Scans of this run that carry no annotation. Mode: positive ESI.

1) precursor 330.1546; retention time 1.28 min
313.1147:100, 312.2148:36, 311.1785:7, 295.1857:16, 294.3200:4, 286.1805:7, 285.2272:5, 272.2302:4, 270.2385:24, 269.2315:6, 259.2491:6, 253.1001:23, 244.9826:8, 237.2372:6, 227.2584:10, 207.2533:22, 198.2539:6, 188.1638:5, 187.1598:8, 186.1048:30, 169.0476:9, 137.1154:5

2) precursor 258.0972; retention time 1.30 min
241.0951:100, 240.2666:9, 223.1872:6, 222.1226:6, 198.8908:6, 182.9567:4

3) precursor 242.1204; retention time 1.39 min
225.0856:27, 224.0679:100, 214.1321:24, 209.2087:12, 206.2318:19, 199.0039:4, 197.1064:5, 196.1524:14, 183.1578:15, 182.1931:45, 178.0689:5, 172.1561:12, 169.9169:9, 169.0457:5, 168.1102:5, 148.0759:6

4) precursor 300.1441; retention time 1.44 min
283.1349:100, 282.1425:59, 281.2959:6, 258.1604:5, 254.2545:11, 241.1003:4, 236.9842:8, 137.1196:4

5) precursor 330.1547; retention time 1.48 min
330.1505:100, 313.1945:53, 312.3362:16, 294.9293:9, 288.9870:3, 284.7379:6, 272.2374:3, 270.3046:8, 268.3114:2, 267.1417:4, 254.8278:6, 253.1616:12, 245.0539:3, 238.2043:2, 207.2028:5, 188.0575:3, 187.2132:3, 186.0836:8, 184.8571:2, 169.1354:3, 165.1944:3

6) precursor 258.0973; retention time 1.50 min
258.0981:59, 241.1264:100, 240.2619:27, 223.1520:11, 214.8344:7, 212.9954:7, 199.1198:5, 198.0867:5, 184.0935:4

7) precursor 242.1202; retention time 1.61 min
225.1619:56, 224.2021:100, 217.8221:6, 214.1535:5, 212.2557:7, 207.1425:5, 206.2592:21, 192.0871:6, 189.2312:6, 184.1888:13, 183.1351:8, 182.1049:23, 172.2244:4, 166.1218:5, 165.1535:12, 156.9798:4, 156.1057:7, 150.1634:4, 138.1245:7, 127.9856:5

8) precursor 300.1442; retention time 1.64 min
300.1432:100, 283.0996:31, 282.2274:14, 265.0673:5, 264.1142:2, 257.9851:2, 255.0908:2, 254.2199:3, 241.0381:3, 240.0892:3

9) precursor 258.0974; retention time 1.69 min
241.1261:100, 240.2354:35, 223.0713:10, 213.0461:11, 198.1532:6

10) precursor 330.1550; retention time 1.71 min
313.1288:100, 312.2308:43, 311.1986:10, 302.2307:4, 295.2191:14, 284.2035:8, 271.2034:13, 270.0749:21, 267.1692:7, 258.1941:4, 256.0856:8, 253.2745:6, 207.1753:14, 188.0952:6, 187.1390:10, 186.1014:22, 184.0559:6, 169.1537:13, 167.1915:5

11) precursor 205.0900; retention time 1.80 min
187.1478:21, 187.1119:67, 187.0746:56, 187.0340:19, 186.0385:16, 177.1270:65, 177.0911:100, 163.1113:89, 163.0747:71, 159.1170:68, 159.0798:51, 149.1319:43, 147.0024:38, 145.1010:33, 145.0647:36, 142.0986:18, 135.1162:39, 135.0811:32, 121.1001:25, 119.0856:18, 112.0751:15, 103.0201:16, 100.1278:17, 98.0867:14

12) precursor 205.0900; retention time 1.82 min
187.1279:96, 177.1749:62, 175.2005:10, 173.0025:12, 169.1519:27, 164.0314:4, 163.2059:56, 161.1767:40, 159.2067:44, 149.1656:100, 147.0437:28, 145.0148:14, 143.0719:36, 137.0855:7, 119.1611:7, 95.1076:8

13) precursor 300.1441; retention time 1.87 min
283.8613:6, 283.1232:100, 282.1303:61, 266.2559:5, 265.1526:7, 264.2311:7, 255.2028:6, 254.1956:12, 253.2122:5, 241.1652:6, 240.2314:9, 237.2050:4, 200.1294:4

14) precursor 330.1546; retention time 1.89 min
330.1554:100, 313.1744:41, 312.2398:10, 302.2234:2, 294.9430:7, 288.2998:2, 285.0389:4, 272.9696:2, 271.1050:3, 270.0139:6, 269.0954:2, 267.1056:7, 258.1032:4, 256.2540:4, 255.2120:2, 253.1209:6, 252.0839:2, 238.2805:5, 219.2105:2, 211.0916:2, 207.1952:4, 201.2046:2, 197.1913:2, 188.2148:2, 187.1240:4, 186.0085:9, 169.2005:3, 145.0437:3

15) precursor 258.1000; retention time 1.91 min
241.1241:100, 240.1733:16, 223.2378:13, 213.2144:6, 197.9832:6

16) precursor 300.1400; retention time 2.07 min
283.1079:100, 282.1399:54, 265.2730:11, 264.2990:6, 254.1761:8, 241.9939:5, 241.0375:5, 240.0813:10, 223.0571:4

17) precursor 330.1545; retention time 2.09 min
313.1891:100, 312.1458:23, 295.1306:20, 294.1906:5, 288.9077:6, 285.3097:9, 271.1923:8, 270.1370:17, 268.8830:7, 267.0934:6, 256.2260:4, 253.1217:12, 211.1082:5, 207.0908:9, 188.2424:5, 187.1389:5, 186.1677:18, 169.1023:9, 165.1152:4, 145.1809:5

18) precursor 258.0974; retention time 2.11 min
241.1051:100, 240.1193:29, 223.0783:16, 213.1184:6, 212.2000:5, 199.2392:5, 198.0802:7

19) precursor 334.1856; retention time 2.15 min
326.2499:9, 325.3229:100, 317.0954:80, 316.1580:35, 315.1769:6, 311.2688:8, 299.2323:13, 289.2186:4, 276.1145:5, 273.9435:9, 271.1844:5, 267.1906:4, 265.1660:6, 259.1144:5, 258.3250:5, 257.1159:5, 243.2563:4, 204.1187:5, 171.1280:32, 169.0934:18, 167.0553:13, 156.9782:13, 155.1387:6, 149.1085:20, 141.1488:8, 139.1054:4, 131.0281:5, 123.0594:9, 115.0919:16, 113.0059:20, 111.1413:6, 109.0094:14, 101.0614:24, 99.1271:15, 97.1285:24

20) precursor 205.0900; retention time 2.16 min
188.0550:23, 187.1104:51, 187.0749:46, 181.7854:14, 177.1265:33, 177.0908:100, 173.0598:16, 163.1114:82, 163.0753:57, 161.1324:20, 161.0968:27, 159.1168:81, 159.0802:43, 149.1326:20, 149.0968:20, 147.1159:16, 146.9145:12, 145.1006:20, 145.0654:31, 135.0799:27, 131.0845:19, 123.0842:14, 121.1008:21, 119.0880:13

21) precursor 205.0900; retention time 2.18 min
188.1030:44, 187.1051:100, 177.1500:22, 173.1436:10, 169.1772:14, 161.1849:14, 159.2068:17, 149.0865:39, 145.1378:10

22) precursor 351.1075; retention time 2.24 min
334.3675:9, 333.2744:100, 332.3428:72, 331.3369:53, 318.9789:4, 315.0959:7, 308.1351:10, 305.2779:17, 303.3446:7, 302.1799:8, 301.3588:5, 293.1386:59, 291.1312:15, 287.2393:4, 273.1385:4, 263.1660:5, 238.0852:8, 218.1926:29, 211.2336:46, 210.1834:80, 200.9969:7, 190.9771:6, 185.9352:4, 171.0125:36, 164.1896:8, 163.1052:10, 131.1743:8, 121.0954:10

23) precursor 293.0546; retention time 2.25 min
274.9911:50, 260.9969:94, 242.9932:15, 215.0600:100, 196.9951:36

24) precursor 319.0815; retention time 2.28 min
305.1809:7, 302.1808:46, 301.1685:100, 300.1609:41, 299.0929:27, 287.1624:10, 286.2320:6, 283.1751:9, 277.0472:9, 275.9748:5, 274.3109:8, 273.2091:25, 272.3421:17, 271.2089:14, 258.9786:16, 241.2926:7, 227.1529:9, 223.2614:4, 220.9844:8, 218.1054:4, 215.1187:5, 207.1171:6, 201.1080:6, 199.7951:5, 199.1766:8, 197.0017:4, 185.0712:5, 173.1118:4, 170.0796:4, 157.1204:5, 134.0325:8, 133.1533:4, 113.1118:5

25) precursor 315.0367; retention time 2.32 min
297.1023:18, 296.0796:12, 282.9678:100, 255.1834:5, 219.0135:6, 187.2050:6, 136.0407:5

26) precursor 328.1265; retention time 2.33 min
319.3723:5, 311.1568:100, 310.1786:50, 296.2362:15, 293.2246:34, 285.2648:12, 284.2384:15, 283.2607:13, 282.2556:5, 270.2813:10, 268.1771:12, 266.2511:4, 254.2116:4, 252.1988:4, 240.0983:15, 239.2257:4, 222.9540:5, 222.0939:18, 215.1174:4, 178.1755:13, 177.1009:23, 134.0542:25, 133.0149:45, 114.0834:32, 89.0908:12

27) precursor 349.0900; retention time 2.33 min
331.0950:6, 303.3090:37, 302.3032:26, 296.9059:6, 280.2148:7, 274.2342:6, 229.0096:9, 224.8119:7, 210.1284:70, 209.1221:79, 208.8984:7, 193.1003:12, 192.0957:99, 191.0892:100, 190.0826:10, 164.1239:10, 163.1166:65, 162.1106:38, 152.0600:7, 133.0851:18, 130.0698:7

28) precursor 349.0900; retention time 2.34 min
340.3612:100, 331.3023:90, 330.3171:27, 317.2350:8, 314.1668:4, 313.2390:8, 307.2006:4, 303.3622:26, 302.2622:15, 291.0143:7, 289.2144:7, 229.2595:6, 211.0649:6, 210.1306:56, 209.1373:56, 192.1287:6, 191.2281:10, 162.1324:7, 89.0940:21, 88.1209:31

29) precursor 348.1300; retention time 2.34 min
339.1057:33, 330.1311:53, 302.3040:43, 250.8610:30, 238.1209:36, 231.1550:39, 209.1226:40, 192.1181:63, 192.0968:40, 191.1115:44, 191.0893:100, 174.8618:34, 163.1170:39, 162.1109:45

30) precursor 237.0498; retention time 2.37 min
220.1223:15, 219.1069:83, 218.2180:13, 205.0432:100, 195.1243:5, 194.1184:8, 191.1895:11, 179.2066:13, 177.0989:39, 171.1907:12, 165.1340:5, 163.1481:4, 162.1682:4, 159.1299:6, 149.1831:5, 127.1527:6, 123.1062:6, 119.0059:28, 104.0784:53

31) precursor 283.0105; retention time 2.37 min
266.1246:82, 265.1299:43, 251.2590:7, 250.1972:5, 247.3052:6, 239.1440:13, 223.1256:8, 221.1306:11, 195.1568:17, 177.1963:98, 173.0477:10, 151.1443:10, 150.0748:23, 133.0747:100, 89.0846:67

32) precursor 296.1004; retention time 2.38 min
279.1434:7, 251.1493:8, 210.0878:15, 175.0963:5, 150.0775:100, 147.0651:7, 133.0857:6, 131.0706:5, 103.0388:17

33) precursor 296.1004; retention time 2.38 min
279.0871:100, 278.1899:21, 264.1453:8, 221.2402:7, 218.1606:4, 150.1507:31, 114.1429:11

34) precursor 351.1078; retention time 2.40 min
304.3148:27, 303.3085:20, 272.9954:22, 242.9841:24, 239.9154:10, 217.8720:12, 211.1320:23, 210.1287:78, 193.1016:41, 192.0956:100, 191.0896:53, 187.1442:15, 186.9956:40, 176.8911:13, 171.1197:46, 164.1229:35, 163.1165:42, 158.9699:14, 134.9590:13, 128.0051:12, 104.9920:38, 91.0086:12

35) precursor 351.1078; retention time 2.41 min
334.1608:6, 331.1762:32, 318.3085:5, 315.2648:5, 309.2448:8, 307.0945:6, 305.3758:8, 304.3156:22, 303.3337:14, 293.1808:9, 291.2239:9, 277.2168:4, 268.9996:100, 237.1145:19, 211.1991:34, 210.2170:96, 193.1863:7, 188.2081:6, 172.1999:4, 164.1512:8, 163.2085:12

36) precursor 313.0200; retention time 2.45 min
296.3069:9, 295.2033:56, 294.2543:19, 281.1854:39, 280.2246:25, 276.8800:6, 271.2629:7, 269.0681:61, 267.2733:10, 255.1840:39, 253.1059:46, 252.2078:17, 245.0242:8, 241.0231:11, 239.1102:29, 238.1546:34, 237.1467:40, 231.1558:55, 227.1083:49, 225.1483:16, 209.2025:11, 207.1520:6, 199.0997:5, 195.2255:42, 183.0961:26, 181.0846:100, 169.1834:8, 167.1458:12, 165.1598:7, 149.0418:8, 141.1741:6, 137.1829:28, 133.1668:5, 123.1193:29, 109.0614:6, 94.9580:9

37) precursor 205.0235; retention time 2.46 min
190.1718:5, 188.0902:16, 187.1952:37, 173.1067:38, 172.0812:77, 167.1949:5, 161.0820:5, 160.0640:10, 159.0730:15, 155.1472:19, 149.1070:100, 147.0544:16, 145.0660:10, 131.0944:35, 126.1330:14, 88.0836:8

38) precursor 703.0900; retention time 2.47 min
620.9462:18, 538.9252:12, 382.9364:100, 350.9197:65

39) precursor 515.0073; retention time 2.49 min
268.9983:49, 186.9951:100, 104.9920:33

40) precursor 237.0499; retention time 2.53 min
219.1739:18, 209.0853:4, 204.9497:100, 194.0883:5, 119.1059:17, 104.0684:7

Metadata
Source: Homo sapiens
Mass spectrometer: LTQ Velos ETD
Method: lipidomics LC-MS/MS positive mode
Clinical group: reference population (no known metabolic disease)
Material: cerebrospinal fluid
Dataset: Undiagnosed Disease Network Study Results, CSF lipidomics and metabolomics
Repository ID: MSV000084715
